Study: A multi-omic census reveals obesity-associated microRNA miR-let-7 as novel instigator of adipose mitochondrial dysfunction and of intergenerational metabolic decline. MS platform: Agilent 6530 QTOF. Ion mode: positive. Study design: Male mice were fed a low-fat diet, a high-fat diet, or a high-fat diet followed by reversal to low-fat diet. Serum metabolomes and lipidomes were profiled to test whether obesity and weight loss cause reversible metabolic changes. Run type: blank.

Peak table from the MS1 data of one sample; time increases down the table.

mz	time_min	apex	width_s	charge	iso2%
214.049	3.53	8.1e2	3	-	-
156.044	3.54	1.7e3	2	-	-
198.000	3.54	8.3e2	6	-	-
284.133	3.54	1.4e3	2	-	-
132.003	3.54	9.8e2	22	-	-
187.022	3.55	1.7e3	3	-	-
391.288	3.55	7.3e2	2	-	-
327.046	3.56	2.2e3	1	-	-
179.035	3.56	1.4e3	2	-	-
441.297	3.56	8.1e2	6	-	-
374.033	3.56	7.5e2	2	-	-
151.097	3.56	7.3e2	2	-	-
343.078	3.56	2.6e3	2	-	-
379.052	3.56	9.4e2	1	-	-
372.033	3.56	7.5e2	2	-	-
257.099	3.57	1.3e3	2	-	-
391.283	3.57	1.1e3	22	-	-
154.969	3.58	1.4e3	7	-	-
132.101	3.58	1.0e3	16	-	-
91.507	3.58	7.6e2	3	-	-
139.965	3.58	1.6e3	17	-	-
355.076	3.59	1.4e3	3	-	-
224.128	3.59	9.9e2	4	-	-
402.977	3.60	1.5e3	2	-	-
200.997	3.60	1.0e3	12	-	-
138.965	3.60	8.8e2	16	-	-
116.071	3.61	2.5e3	3	-	-
159.969	3.61	1.6e3	5	-	-
214.047	3.61	1.6e3	3	-	-
176.093	3.61	1.4e3	5	-	-
276.006	3.61	1.2e3	2	-	-
183.992	3.61	1.1e3	3	-	-
257.967	3.61	8.3e2	5	-	-
223.992	3.62	2.2e3	9	-	-
156.042	3.62	1.8e3	10	-	-
152.024	3.62	9.5e2	6	-	-
72.938	3.62	9.2e2	14	-	-
143.993	3.62	8.5e2	6	-	-
146.069	3.62	8.0e2	6	-	-
173.078	3.62	3.4e3	9	-	-
109.075	3.62	1.2e3	6	-	-
123.056	3.62	7.6e2	2	-	-
143.959	3.63	9.4e2	17	-	-
109.944	3.63	8.5e2	10	-	-
113.962	3.63	8.1e2	9	-	-
130.967	3.63	7.5e2	8	-	-
149.986	3.63	1.4e3	29	-	-
200.994	3.63	8.8e2	4	-	-
694.146	3.64	1.5e3	4	1	-
226.127	3.64	3.3e3	2	-	-
230.099	3.64	2.8e3	2	-	-
159.002	3.64	1.9e3	7	-	-
184.986	3.64	1.7e3	7	-	-
181.986	3.64	1.1e3	16	-	-
236.941	3.64	7.4e2	3	-	-
247.058	3.65	3.2e3	2	-	-
334.184	3.65	1.3e3	2	-	-
199.142	3.65	1.0e3	3	-	-
296.168	3.65	1.0e3	2	-	-
172.957	3.65	8.2e2	16	-	-
132.004	3.65	9.0e2	3	-	-
924.014	3.66	2.7e3	87	-	-
91.505	3.66	1.1e3	20	-	-
391.279	3.66	8.4e2	2	-	-
144.981	3.66	8.3e2	4	-	-
716.123	3.67	1.3e3	19	-	-
694.139	3.67	1.6e3	14	-	-
109.076	3.68	1.2e3	4	-	-
288.087	3.68	9.0e2	2	-	-
208.132	3.69	1.2e3	7	-	-
289.133	3.69	8.7e2	2	-	-
198.001	3.69	8.3e2	7	-	-
201.072	3.69	1.5e3	2	-	-
89.008	3.69	8.4e2	13	-	-
122.964	3.70	2.7e3	191	-	-
223.994	3.70	2.1e3	3	-	-
144.984	3.70	1.0e3	2	-	-
151.035	3.70	1.4e3	28	-	-
60.050	3.70	1.0e3	4	-	-
132.002	3.70	8.4e2	3	-	-
100.156	3.72	3.5e3	14	-	-
123.057	3.72	1.0e3	4	-	-
142.055	3.72	8.4e2	1	-	-
318.098	3.73	1.8e3	1	-	-
149.989	3.73	1.1e3	3	-	-
90.009	3.73	1.9e3	53	-	-
183.990	3.73	9.4e2	2	-	-
82.023	3.73	7.6e2	13	-	-
199.029	3.74	1.0e3	20	-	-
279.075	3.75	3.2e3	2	-	-
177.112	3.75	2.3e3	2	-	-
117.038	3.75	1.9e3	2	-	-
274.126	3.75	1.8e3	3	1	-
154.968	3.75	1.8e3	11	-	-
151.094	3.75	1.5e3	5	-	-
125.025	3.75	1.2e3	3	-	-
145.036	3.75	1.1e3	2	-	-
199.992	3.75	9.9e2	6	-	-
257.967	3.75	8.8e2	3	-	-
45.036	3.75	8.5e2	2	-	-
134.087	3.75	7.9e2	2	-	-
89.060	3.75	3.0e3	2	-	-
96.960	3.75	8.6e2	8	-	-
186.975	3.75	8.1e2	3	-	-
142.053	3.76	7.5e2	5	-	-
143.993	3.76	7.4e2	10	-	-
287.890	3.77	7.7e2	19	-	-
713.219	3.77	3.4e3	1	-	-
191.091	3.77	3.4e3	2	-	-
124.028	3.77	2.0e3	2	-	-
447.179	3.77	1.5e3	1	-	-
181.989	3.77	8.8e2	4	-	-
87.044	3.77	7.7e2	3	-	-
461.162	3.78	3.5e3	1	-	-
103.039	3.78	1.6e3	2	-	-
198.001	3.78	8.6e2	5	-	-
417.061	3.78	3.2e3	2	-	-
619.115	3.78	2.8e3	2	-	-
387.109	3.78	2.8e3	2	-	-
269.040	3.78	2.3e3	3	-	-
201.047	3.78	1.4e3	2	-	-
242.099	3.79	2.3e3	2	-	-
198.111	3.79	1.3e3	2	-	-
116.071	3.79	1.2e3	3	-	-
240.109	3.79	9.7e2	2	-	-
280.141	3.79	7.5e2	3	-	-
199.996	3.79	7.4e2	2	-	-
144.036	3.79	1.4e3	12	-	-
136.052	3.80	2.4e3	6	-	-
139.964	3.80	1.4e3	17	-	-
149.986	3.80	1.0e3	2	-	-
166.086	3.80	8.2e2	5	-	-
145.034	3.80	9.1e2	4	-	-
90.508	3.81	2.7e3	57	-	-
194.120	3.81	1.3e3	11	-	-
378.205	3.81	1.2e3	2	-	-
333.115	3.81	2.9e3	2	-	-
399.102	3.81	1.6e3	2	-	-
272.168	3.81	1.5e3	3	-	-
156.044	3.81	1.2e3	4	-	-
145.038	3.81	9.0e2	9	-	-
159.005	3.82	1.5e3	6	-	-
156.042	3.82	1.5e3	9	-	-
158.103	3.82	7.2e2	3	-	-
81.938	3.83	2.2e3	190	-	-
219.120	3.83	1.4e3	4	-	-
180.989	3.83	1.0e3	8	-	-
159.969	3.83	1.7e3	23	-	-
130.967	3.83	7.5e2	6	-	-
248.149	3.84	1.6e3	1	-	-
207.985	3.84	1.4e3	21	-	-
108.961	3.84	1.2e3	12	-	-
374.138	3.84	7.5e2	3	-	-
173.079	3.85	1.3e3	7	-	-
149.986	3.85	1.2e3	6	-	-
247.114	3.85	1.2e3	2	-	-
123.064	3.85	9.4e2	3	-	-
60.047	3.85	1.2e3	13	-	-
200.996	3.85	8.6e2	17	-	-
302.125	3.85	7.5e2	3	-	-
223.993	3.86	2.0e3	6	-	-
143.130	3.86	8.3e2	2	-	-
275.103	3.86	3.2e3	2	-	-
301.128	3.86	1.6e3	3	-	-
224.127	3.86	9.2e2	9	-	-
89.584	3.86	7.6e2	47	-	-
287.889	3.87	7.3e2	8	-	-
201.073	3.88	3.1e3	3	-	-
209.101	3.88	1.3e3	2	-	-
184.990	3.88	9.5e2	3	-	-
132.002	3.88	8.0e2	7	-	-
157.084	3.88	2.4e3	2	-	-
142.962	3.88	1.2e3	20	-	-
90.012	3.89	1.0e3	3	-	-
473.175	3.89	7.4e2	3	-	-
199.143	3.89	3.2e3	9	1	-
495.160	3.89	1.6e3	3	-	-
109.076	3.89	1.2e3	11	-	-
152.025	3.90	9.0e2	6	-	-
184.985	3.90	8.7e2	3	-	-
136.051	3.90	2.9e3	3	-	-
183.987	3.90	9.2e2	3	-	-
274.126	3.90	7.7e2	2	-	-
461.086	3.91	2.7e3	2	-	-
431.145	3.91	2.2e3	2	-	-
180.991	3.91	1.1e3	9	-	-
413.267	3.91	8.1e2	4	-	-
400.254	3.91	2.6e3	1	-	-
110.013	3.91	1.4e3	11	-	-
441.293	3.91	8.1e2	4	-	-
223.989	3.92	1.4e3	2	-	-
362.122	3.93	1.5e3	2	-	-
82.023	3.93	8.9e2	3	-	-
406.206	3.93	2.4e3	2	-	-
89.009	3.94	8.1e2	5	-	-
318.152	3.94	3.3e3	2	-	-
443.128	3.94	1.4e3	2	-	-
199.996	3.94	8.1e2	3	-	-
399.123	3.95	1.3e3	1	-	-
184.990	3.95	1.0e3	2	-	-
139.051	3.96	3.4e3	2	-	-
89.060	3.96	3.3e3	2	-	-
177.112	3.96	2.8e3	2	-	-
284.207	3.96	2.4e3	2	-	-
151.097	3.96	1.4e3	3	-	-
45.035	3.96	1.4e3	1	-	-
323.100	3.96	3.1e3	2	-	-
303.141	3.96	1.2e3	1	-	-
257.966	3.96	7.7e2	5	-	-
207.984	3.97	1.2e3	3	-	-
391.285	3.97	9.9e2	4	-	-
245.099	3.98	3.1e3	2	-	-
321.153	3.98	2.5e3	4	1	-
242.011	3.98	1.7e3	3	-	-
223.118	3.98	1.0e3	2	-	-
316.195	3.99	2.8e3	2	-	-
235.117	3.99	2.0e3	2	-	-
293.082	3.99	1.7e3	2	-	-
129.056	3.99	1.0e3	4	-	-
140.964	3.99	9.1e2	3	-	-
571.193	3.99	2.9e3	1	-	-
207.123	3.99	2.5e3	2	-	-
103.038	3.99	1.8e3	2	-	-
132.065	3.99	1.0e3	2	-	-
115.082	3.99	9.4e2	2	-	-
200.089	4.00	2.3e3	2	-	-
223.987	4.00	1.5e3	4	-	-
149.987	4.00	1.4e3	9	-	-
298.181	4.00	1.2e3	3	-	-
313.067	4.00	3.1e3	3	-	-
203.092	4.00	1.0e3	4	-	-
154.970	4.01	1.4e3	2	-	-
60.048	4.01	9.6e2	1	-	-
123.059	4.01	8.3e2	3	-	-
444.282	4.01	8.0e2	1	-	-
505.114	4.01	1.6e3	2	-	-
140.068	4.02	2.7e3	6	-	-
68.994	4.02	1.7e3	49	-	-
183.095	4.02	1.0e3	4	-	-
198.000	4.02	8.2e2	15	-	-
152.025	4.02	8.1e2	5	-	-
450.233	4.02	8.0e2	2	-	-
172.957	4.02	7.3e2	12	-	-
428.247	4.02	2.1e3	2	-	-
289.091	4.02	1.6e3	2	-	-
136.052	4.03	2.4e3	9	-	-
345.151	4.03	1.8e3	1	-	-
284.134	4.03	1.7e3	2	-	-
180.991	4.03	1.1e3	14	-	-
130.049	4.03	9.5e2	3	-	-
156.044	4.04	9.1e2	7	-	-
91.506	4.04	8.5e2	3	-	-
242.009	4.04	7.2e2	5	-	-
190.144	4.04	2.7e3	2	-	-
100.156	4.04	2.4e3	9	-	-
154.968	4.04	1.8e3	26	-	-
583.208	4.04	1.3e3	3	-	-
561.228	4.04	8.1e2	3	-	-
223.991	4.05	1.6e3	16	-	-
487.155	4.05	1.5e3	2	-	-
173.077	4.05	1.3e3	8	-	-
211.094	4.05	1.0e3	9	-	-
345.157	4.05	8.8e2	2	-	-
226.110	4.05	8.3e2	2	-	-
227.091	4.05	1.8e3	6	-	-
144.033	4.05	1.3e3	4	-	-
194.125	4.05	9.7e2	8	-	-
556.272	4.05	7.7e2	3	-	-
391.282	4.06	1.1e3	5	-	-
406.148	4.06	1.3e3	2	-	-
338.179	4.06	9.1e2	3	-	-
122.142	4.06	8.7e2	6	-	-
114.088	4.07	2.1e3	3	-	-
183.098	4.07	1.8e3	7	-	-
363.025	4.07	1.3e3	2	-	-
115.086	4.07	1.3e3	8	-	-
184.983	4.07	9.8e2	3	-	-
279.144	4.08	1.7e3	2	-	-
360.220	4.08	1.3e3	3	-	-
199.029	4.08	9.3e2	47	-	-
315.188	4.08	8.6e2	2	-	-
533.173	4.09	3.4e3	2	1	-
549.136	4.09	1.2e3	2	-	-
365.178	4.09	9.2e2	4	-	-
133.087	4.10	2.7e3	2	-	-
301.341	4.10	2.6e3	1	-	-
161.063	4.10	2.6e3	2	-	-
367.131	4.10	1.9e3	2	-	-
177.110	4.10	1.7e3	3	-	-
89.060	4.10	1.7e3	2	-	-
140.961	4.10	1.1e3	30	-	-
472.275	4.10	8.7e2	2	-	-
262.163	4.11	2.0e3	2	-	-
158.095	4.11	3.2e3	6	-	-
178.084	4.11	1.8e3	2	-	-
600.296	4.11	8.2e2	4	-	-
159.100	4.11	7.7e2	2	-	-
166.088	4.11	7.6e2	2	-	-
139.963	4.12	1.2e3	11	-	-
149.984	4.12	1.1e3	5	-	-
186.112	4.12	2.4e3	2	-	-
531.182	4.12	1.3e3	2	-	-
333.116	4.12	9.8e2	2	-	-
123.054	4.12	7.8e2	5	-	-
509.200	4.13	2.8e3	2	-	-
103.040	4.13	1.5e3	2	-	-
181.986	4.13	1.1e3	17	-	-
168.053	4.13	1.1e3	2	-	-
200.996	4.13	7.9e2	2	-	-
289.125	4.14	3.2e3	1	-	-
267.143	4.14	1.3e3	2	-	-
240.145	4.15	1.9e3	2	-	-
443.212	4.15	1.6e3	2	-	-
481.168	4.15	1.5e3	1	-	-
487.176	4.15	3.1e3	2	1	-
223.118	4.15	1.9e3	3	-	-
389.181	4.15	7.7e2	2	-	-
109.948	4.15	7.6e2	5	-	-
429.244	4.16	3.1e3	2	1	-
209.137	4.16	3.0e3	2	-	-
231.121	4.16	2.2e3	2	-	-
261.133	4.16	1.6e3	6	-	-
593.166	4.16	1.2e3	1	-	-
226.010	4.16	9.0e2	4	-	-
199.989	4.16	7.3e2	2	-	-
583.210	4.17	3.0e3	2	-	-
297.088	4.17	1.4e3	2	-	-
145.034	4.17	1.2e3	25	-	-
142.965	4.17	8.8e2	2	-	-
263.079	4.18	2.1e3	3	-	-
404.243	4.18	1.3e3	4	-	-
109.945	4.18	1.0e3	18	-	-
183.988	4.18	1.0e3	20	-	-
206.152	4.18	8.3e2	5	-	-
227.175	4.18	9.7e2	5	-	-
391.278	4.18	9.7e2	4	-	-
225.111	4.19	2.4e3	7	-	-
249.157	4.19	2.2e3	8	-	-
224.122	4.19	8.0e2	6	-	-
441.200	4.20	3.3e3	1	1	-
248.068	4.20	2.4e3	2	-	-
149.988	4.20	1.6e3	10	-	-
141.090	4.20	1.1e3	2	-	-
82.023	4.20	1.0e3	3	-	-
575.207	4.20	9.0e2	2	-	-
570.252	4.20	8.5e2	3	-	-
133.087	4.20	1.6e3	3	-	-
105.034	4.20	7.8e2	2	-	-
553.226	4.21	1.7e3	3	-	-
195.122	4.21	1.1e3	3	-	-
245.101	4.22	1.6e3	1	-	-
142.961	4.22	1.0e3	9	-	-
531.201	4.22	2.5e3	2	-	-
525.196	4.22	1.3e3	2	-	-
194.127	4.22	8.4e2	4	-	-
196.094	4.22	7.6e2	2	-	-
621.227	4.23	3.4e3	2	1	-
311.116	4.23	1.2e3	1	-	-
151.035	4.23	1.1e3	17	-	-
506.272	4.23	9.6e2	2	-	-
156.102	4.23	8.2e2	2	-	-
627.235	4.23	2.0e3	2	1	-
88.509	4.23	1.3e3	3	-	-
391.283	4.23	1.0e3	5	-	-
478.225	4.24	2.2e3	2	-	-
195.992	4.24	1.4e3	11	-	-
184.985	4.24	7.9e2	3	-	-
142.964	4.24	7.8e2	3	-	-
473.270	4.25	2.5e3	2	-	-
456.242	4.25	1.5e3	2	-	-
381.138	4.25	1.1e3	2	-	-
198.000	4.25	8.4e2	12	-	-
462.286	4.25	9.1e2	3	-	-
328.196	4.26	2.7e3	2	-	-
338.195	4.26	2.1e3	2	-	-
223.992	4.26	1.8e3	13	-	-
145.031	4.26	1.1e3	2	-	-
377.144	4.26	8.7e2	4	-	-
597.251	4.26	1.4e3	2	-	-
333.152	4.26	1.3e3	1	-	-
614.278	4.26	8.2e2	2	-	-
200.992	4.26	7.5e2	4	-	-
139.967	4.27	9.0e2	3	-	-
184.988	4.27	8.8e2	4	-	-
287.889	4.27	7.9e2	18	-	-
695.143	4.27	7.5e2	4	-	-
428.246	4.27	7.3e2	4	-	-
944.994	4.27	1.1e3	49	-	-
100.186	4.27	8.9e2	7	-	-
448.275	4.27	8.3e2	4	-	-
149.986	4.28	1.1e3	9	-	-
194.132	4.28	1.1e3	3	-	-
352.106	4.28	9.3e2	2	-	-
273.084	4.29	2.2e3	2	-	-
665.250	4.29	1.8e3	3	1	-
333.132	4.29	1.7e3	3	-	-
341.114	4.29	1.7e3	2	-	-
575.232	4.29	1.2e3	2	-	-
195.122	4.29	9.0e2	4	-	-
413.262	4.29	8.4e2	8	-	-
